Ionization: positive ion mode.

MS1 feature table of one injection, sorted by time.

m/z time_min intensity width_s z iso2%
218.151 4.58 6.8e3 36 - -
255.942 4.59 1.3e4 4 - -
73.532 4.59 5.1e3 270 - -
272.933 4.59 9.3e3 3 - -
287.173 4.60 1.2e4 2 1 -
126.994 4.60 5.6e3 3 - -
219.899 4.62 4.0e3 4 - -
367.137 4.62 7.6e3 3 - -
261.110 4.62 4.4e3 3 - -
255.945 4.65 1.3e4 5 - -
250.177 4.65 1.3e4 7 - -
177.953 4.66 5.7e3 59 - -
301.074 4.67 5.3e3 104 - -
272.933 4.67 9.7e3 8 - -
256.958 4.67 4.0e3 4 - -
126.991 4.68 6.1e3 7 - -
239.966 4.69 9.8e3 145 - -
271.188 4.70 1.4e4 3 1 -
344.213 4.70 4.1e3 2 - -
236.999 4.71 6.0e3 2 - -
247.176 4.71 5.4e3 2 - -
259.124 4.72 3.7e3 2 - -
165.049 4.73 6.6e3 2 - -
282.907 4.73 4.1e3 10 - -
292.153 4.73 2.2e4 3 - -
257.979 4.73 3.8e3 3 - -
147.035 4.75 5.8e3 28 - -
156.041 4.76 1.1e4 259 - -
255.010 4.76 3.8e3 34 - -
126.994 4.77 5.7e3 4 - -
237.002 4.77 6.9e3 3 - -
359.290 4.77 5.8e3 2 - -
256.954 4.77 4.1e3 4 - -
112.978 4.78 1.4e4 262 - -
260.169 4.78 1.5e4 3 - -
272.933 4.79 9.8e3 2 - -
184.002 4.80 1.5e4 213 - -
282.907 4.80 4.4e3 5 - -
218.974 4.80 4.0e3 15 - -
255.945 4.80 1.4e4 9 - -
232.927 4.80 7.8e3 7 - -
399.770 4.81 4.8e3 57 - -
244.638 4.83 6.6e3 3 - -
373.273 4.83 1.5e4 3 1 -
353.156 4.83 4.8e3 3 - -
447.242 4.83 4.4e3 3 - -
224.124 4.84 5.0e3 3 2 -
255.942 4.86 1.3e4 7 - -
309.131 4.86 1.1e4 3 - -
365.277 4.86 6.0e3 3 1 -
240.232 4.86 3.8e3 5 - -
219.899 4.86 4.1e3 9 - -
255.157 4.87 6.0e3 3 - -
343.296 4.87 3.8e3 2 - -
256.958 4.87 3.8e3 2 - -
255.010 4.88 3.7e3 2 - -
350.138 4.89 4.0e3 3 - -
257.975 4.89 3.8e3 4 - -
171.139 4.90 3.7e3 3 - -
272.933 4.90 9.7e3 4 - -
232.927 4.90 8.2e3 6 - -
301.286 4.91 3.7e3 2 - -
208.944 4.92 7.6e3 166 - -
288.287 4.92 6.7e3 2 - -
219.896 4.92 3.9e3 4 - -
229.139 4.92 3.8e3 4 - -
272.936 4.93 8.9e3 3 - -
256.954 4.93 4.3e3 4 - -
236.999 4.94 6.6e3 16 - -
239.969 4.95 8.8e3 3 - -
344.220 4.96 7.9e3 3 - -
616.176 4.97 2.4e4 3 1 11
359.232 4.97 4.0e3 2 - -
358.225 4.97 9.8e3 2 - -
385.304 4.98 5.9e3 3 - -
225.914 4.98 3.7e3 3 - -
245.077 4.99 7.5e3 3 - -
219.899 4.99 4.3e3 10 - -
88.951 5.01 2.7e4 2 - -
241.977 5.01 2.2e4 3 - -
188.919 5.01 1.6e4 2 - -
316.053 5.01 1.4e4 2 - -
318.876 5.01 1.1e4 1 - -
231.907 5.01 9.9e3 102 - -
77.037 5.01 5.6e3 2 - -
100.110 5.01 5.5e3 1 - -
259.988 5.01 4.5e3 2 - -
216.949 5.01 3.9e3 61 - -
167.013 5.02 2.0e4 220 - -
255.945 5.02 1.5e4 32 - -
239.966 5.02 1.0e4 15 - -
151.035 5.02 6.9e3 218 - -
229.139 5.02 4.4e3 12 - -
272.257 5.02 1.1e4 3 - -
254.246 5.02 6.7e3 3 - -
255.942 5.03 1.4e4 6 - -
147.034 5.04 4.6e3 2 - -
256.958 5.04 3.9e3 2 - -
274.273 5.04 3.9e3 3 - -
200.238 5.06 1.3e4 3 - -
236.999 5.08 5.7e3 3 - -
126.994 5.08 6.3e3 3 - -
158.961 5.10 1.2e4 165 - -
320.105 5.10 5.8e3 3 - -
535.205 5.11 1.6e4 3 1 98
318.108 5.11 1.1e4 3 - -
282.907 5.11 4.1e3 5 - -
257.975 5.12 4.0e3 34 - -
256.958 5.13 4.0e3 2 - -
254.249 5.14 4.9e3 2 - -
236.999 5.14 5.7e3 3 - -
282.903 5.14 4.0e3 4 - -
605.548 5.14 3.9e3 35 1 -
214.252 5.15 1.0e4 3 - -
218.974 5.15 3.8e3 5 - -
348.990 5.17 7.8e3 4 1 100
329.007 5.17 3.8e3 4 - -
327.006 5.17 3.8e3 4 - -
274.182 5.17 6.2e3 2 - -
388.304 5.17 4.9e3 3 1 -
256.954 5.17 4.1e3 14 - -
256.299 5.18 7.1e3 3 - -
419.242 5.19 5.9e3 3 1 -
288.287 5.19 4.0e3 3 - -
228.270 5.20 6.2e3 3 - -
218.151 5.20 5.8e3 19 - -
344.281 5.22 8.4e3 3 1 -
372.244 5.22 8.2e3 2 1 -
237.002 5.23 5.9e3 7 - -
239.969 5.24 9.2e3 2 - -
140.998 5.26 1.0e4 7 - -
846.857 5.27 3.8e3 3 1 -
839.461 5.27 8.9e3 3 - -
839.263 5.27 7.2e3 3 - -
238.216 5.27 6.0e3 2 - -
147.035 5.27 5.3e3 84 - -
839.660 5.28 7.3e3 3 - -
839.866 5.28 5.7e3 3 - -
847.250 5.28 5.0e3 3 - -
229.142 5.28 3.7e3 2 - -
847.051 5.28 4.9e3 3 - -
840.063 5.28 3.9e3 3 - -
126.990 5.30 6.0e3 39 - -
282.903 5.30 4.3e3 2 - -
280.263 5.32 8.3e3 3 - -
174.127 5.32 1.8e4 3 1 -
225.914 5.32 3.7e3 4 - -
324.235 5.33 1.4e4 3 1 -
209.189 5.34 4.5e3 6 1 -
229.139 5.34 4.0e3 6 - -
236.999 5.34 5.2e3 3 - -
290.945 5.34 4.5e3 47 - -
232.930 5.35 6.9e3 3 - -
168.028 5.35 5.7e3 3 - -
256.958 5.36 4.0e3 3 - -
453.173 5.36 4.7e3 3 - -
282.907 5.36 4.4e3 5 - -
225.911 5.36 4.0e3 51 - -
282.903 5.39 4.6e3 8 - -
232.930 5.40 7.4e3 2 - -
229.142 5.40 3.7e3 2 - -
414.322 5.41 4.5e3 3 1 -
437.193 5.41 2.3e4 3 1 4
415.211 5.41 7.6e3 4 1 -
453.166 5.41 7.1e3 4 - -
256.954 5.41 3.8e3 7 - -
272.933 5.42 9.2e3 7 - -
61.008 5.42 8.9e3 219 - -
429.369 5.43 2.5e4 3 1 5
236.999 5.43 5.8e3 3 - -
346.197 5.44 2.0e4 3 1 -
325.138 5.45 1.5e4 3 1 -
307.128 5.45 1.3e4 3 1 -
238.614 5.45 1.2e4 3 - -
459.633 5.45 1.0e4 2 - -
482.321 5.45 9.4e3 3 1 -
521.216 5.45 8.7e3 3 1 -
475.444 5.45 5.2e3 3 - -
538.207 5.45 4.7e3 2 - -
761.587 5.45 4.6e3 18 - -
159.076 5.45 1.4e4 3 - -
230.119 5.45 8.3e3 3 - -
247.115 5.45 3.7e3 3 - -
301.130 5.47 3.7e3 1 - -
370.293 5.47 1.2e4 3 - -
168.029 5.47 4.7e3 2 - -
337.234 5.49 6.2e3 5 1 -
218.151 5.49 5.2e3 26 - -
468.308 5.50 1.4e4 3 - -
293.208 5.50 8.7e3 6 - -
168.024 5.50 4.4e3 31 - -
457.230 5.51 7.4e3 3 1 -
362.885 5.51 2.8e4 1 - -
241.978 5.51 2.1e4 1 - -
316.051 5.51 1.3e4 2 - -
231.907 5.51 9.7e3 55 - -
273.953 5.51 5.6e3 19 - -
77.038 5.51 5.1e3 1 - -
100.110 5.51 5.0e3 1 - -
310.233 5.52 2.4e4 3 1 -
318.300 5.52 1.5e4 3 - -
255.944 5.52 1.4e4 17 - -
539.209 5.52 1.2e4 3 1 9
258.278 5.52 5.0e3 3 - -
531.267 5.53 7.0e3 3 1 -
459.377 5.54 7.9e3 4 1 -
232.930 5.54 6.9e3 2 - -
272.200 5.55 1.3e4 3 1 -
256.168 5.55 4.4e3 3 - -
126.993 5.55 5.4e3 3 - -
229.140 5.55 4.4e3 30 - -
236.999 5.56 5.7e3 2 - -
215.093 5.57 5.8e3 92 - -
500.277 5.57 4.0e3 3 1 -
440.334 5.58 5.0e3 4 - -
282.903 5.58 4.5e3 7 - -
455.383 5.58 9.6e3 3 1 -
256.958 5.59 3.8e3 3 - -
239.966 5.60 9.1e3 63 - -
426.262 5.60 5.8e3 3 - -
218.148 5.60 5.1e3 4 - -
175.133 5.61 7.5e3 3 - -
382.314 5.62 1.4e4 3 1 -
225.911 5.62 4.3e3 6 - -
490.289 5.62 1.1e4 4 1 13
552.262 5.62 7.4e3 3 1 -
262.637 5.62 5.5e3 3 - -
295.605 5.62 4.7e3 2 - -
295.611 5.63 4.9e3 3 2 -
396.312 5.63 4.9e3 3 1 -
350.252 5.65 4.8e3 6 1 -
256.954 5.65 3.8e3 6 - -
452.274 5.66 5.4e3 2 - -
500.276 5.66 1.4e4 3 1 10
518.321 5.67 5.7e3 3 1 -
228.267 5.68 8.5e3 4 - -
542.324 5.68 2.3e4 3 1 6
266.638 5.68 9.7e3 3 - -
228.270 5.68 8.3e3 3 - -
542.319 5.69 2.4e4 3 1 6
290.639 5.69 8.5e3 3 2 -
325.199 5.69 4.9e3 5 - -
284.295 5.71 2.8e4 3 1 -
266.284 5.71 1.2e4 2 - -
322.269 5.71 6.9e3 3 1 -
252.269 5.71 3.8e3 2 - -
786.601 5.71 3.7e3 11 - -
300.288 5.71 1.5e4 3 1 -
241.178 5.71 4.2e3 3 - -
255.942 5.72 1.2e4 3 - -
237.002 5.72 5.4e3 3 - -
225.911 5.73 4.5e3 8 - -
282.903 5.73 4.5e3 6 - -
149.059 5.74 6.8e3 3 - -
761.580 5.74 4.6e3 3 - -
272.936 5.74 8.5e3 2 - -
441.208 5.74 4.3e3 4 - -
399.770 5.75 4.7e3 37 - -
445.335 5.75 4.2e3 5 - -
125.084 5.75 3.9e3 32 - -
358.171 5.76 4.5e3 3 - -
242.282 5.76 5.3e3 4 - -
126.990 5.77 5.5e3 15 - -
474.258 5.77 6.8e3 3 - -
490.222 5.77 6.4e3 3 1 -
325.201 5.78 8.4e3 3 - -
447.178 5.78 7.9e3 3 1 -
311.257 5.78 4.9e3 3 1 -
434.264 5.79 5.0e3 3 - -
308.615 5.80 8.3e3 4 2 -
275.644 5.80 6.2e3 4 2 -
516.305 5.80 2.5e4 3 1 7
578.278 5.80 1.6e4 3 1 -
494.549 5.80 1.5e4 2 - -
258.650 5.80 5.9e3 4 - -
595.265 5.80 5.6e3 4 1 -
258.278 5.81 1.1e4 3 1 -
304.299 5.81 1.3e4 3 1 -
255.193 5.83 2.4e4 3 - -
125.083 5.83 4.5e3 5 - -
256.299 5.84 5.8e3 3 - -
482.326 5.84 4.8e3 3 - -
272.933 5.84 7.9e3 15 - -
277.236 5.84 7.0e3 3 - -
322.294 5.84 5.1e3 3 - -
354.284 5.84 3.8e3 24 - -
343.244 5.85 2.6e4 3 1 -
511.156 5.86 1.6e4 4 1 6
321.262 5.86 1.4e4 3 - -
284.295 5.86 1.2e4 3 - -
325.197 5.86 9.7e3 4 1 9
366.322 5.86 3.8e3 4 1 -
527.131 5.86 1.0e4 4 1 12
415.353 5.87 1.2e4 3 1 -
478.293 5.88 1.2e4 3 1 8
337.272 5.88 6.6e3 3 1 -
361.275 5.89 6.5e3 4 - -
605.548 5.90 5.5e3 49 - -
502.292 5.90 1.5e4 3 1 -
279.647 5.91 2.1e4 3 2 -
568.339 5.91 8.6e3 3 - -
542.320 5.91 7.7e3 3 1 -
126.993 5.91 5.1e3 6 - -
236.999 5.91 4.6e3 3 - -
282.903 5.91 4.3e3 12 - -
604.288 5.91 4.3e3 3 1 -
256.954 5.91 3.7e3 26 - -
218.148 5.91 4.1e3 2 - -
442.353 5.92 2.1e4 3 1 -
291.650 5.92 7.3e3 2 - -
217.104 5.92 4.0e3 13 - -
544.337 5.92 2.3e4 3 1 -
291.196 5.93 9.6e3 3 - -
149.081 5.94 3.8e3 32 - -
301.218 5.96 1.7e4 3 - -
255.945 5.96 1.1e4 9 - -
260.641 5.96 7.1e3 4 - -
521.195 5.96 5.3e3 3 - -
548.275 5.96 4.2e3 4 1 -
236.999 5.97 4.5e3 4 - -
282.625 5.97 4.3e3 2 - -
229.142 5.97 3.9e3 6 - -
570.280 5.98 6.6e3 4 1 -
302.214 5.98 1.5e4 4 1 -
303.646 5.99 2.1e4 3 2 -
473.196 5.99 1.5e4 3 1 -
457.399 5.99 9.5e3 4 1 -
540.241 5.99 4.6e3 3 1 -
500.271 5.99 1.2e4 3 1 -
258.623 5.99 1.2e4 4 - -
516.238 5.99 9.9e3 3 1 -
460.278 5.99 7.3e3 3 1 -
524.272 5.99 6.4e3 3 1 -
497.199 5.99 6.3e3 4 1 -
337.272 6.00 9.5e3 4 - -
590.319 6.00 8.9e3 3 1 -
479.187 6.00 8.2e3 4 - -
497.191 6.00 6.6e3 3 - -
270.622 6.00 6.2e3 3 - -
314.305 6.00 4.3e3 3 - -
88.951 6.01 2.3e4 2 - -
188.918 6.01 1.5e4 2 - -
318.876 6.01 1.4e4 1 - -
316.052 6.01 1.2e4 2 - -
319.194 6.01 7.2e3 2 - -
77.037 6.01 6.4e3 1 - -
100.110 6.01 4.7e3 2 - -
259.989 6.01 4.4e3 2 - -
81.521 6.02 2.8e4 185 - -
483.249 6.02 7.5e3 3 - -
361.272 6.02 5.9e3 4 1 -
333.623 6.02 4.5e3 3 2 -
566.321 6.02 2.3e4 3 1 -
459.354 6.02 2.0e4 3 - -
271.656 6.02 1.7e4 3 - -
603.291 6.02 1.6e4 5 - -
330.128 6.02 1.3e4 4 1 -
520.752 6.02 1.3e4 2 - -
659.248 6.02 9.5e3 4 1 -
539.313 6.02 8.4e3 3 2 -
628.292 6.02 7.7e3 3 1 -
627.293 6.02 7.4e3 3 - -
313.636 6.02 7.3e3 4 2 -
279.818 6.02 7.0e3 3 - -
558.295 6.02 6.5e3 3 1 -
177.954 6.02 6.0e3 37 - -
327.079 6.02 5.4e3 4 - -
588.314 6.02 4.9e3 4 1 -
283.657 6.02 4.3e3 3 - -
551.313 6.02 4.0e3 3 2 -
272.656 6.02 3.9e3 3 - -
321.622 6.03 1.6e4 4 1 -
621.282 6.03 1.4e4 3 1 -
643.277 6.03 9.4e3 4 1 -
472.343 6.04 5.3e3 3 - -
436.283 6.04 4.0e3 6 - -
468.369 6.05 4.2e3 4 - -
229.139 6.06 4.4e3 16 - -
282.907 6.06 4.0e3 2 - -
386.325 6.07 1.1e4 3 1 -
217.104 6.07 4.6e3 10 - -
448.339 6.09 1.4e4 3 1 -
255.945 6.09 1.1e4 3 - -
126.991 6.09 5.1e3 8 - -
272.933 6.09 8.2e3 15 - -
466.290 6.10 5.5e3 4 1 -
786.601 6.11 4.5e3 3 - -
165.045 6.11 4.7e3 11 - -
235.169 6.12 1.5e4 3 - -
255.942 6.12 1.1e4 7 - -
282.907 6.12 3.8e3 3 - -
268.301 6.13 2.4e4 4 - -
508.339 6.13 1.9e4 4 1 -
528.307 6.13 1.2e4 3 - -
273.650 6.13 5.3e3 3 - -
269.301 6.14 4.4e3 3 - -
454.293 6.14 2.4e4 3 1 -
313.273 6.14 2.1e4 3 1 -
455.292 6.14 4.7e3 4 - -
236.999 6.14 4.7e3 5 - -
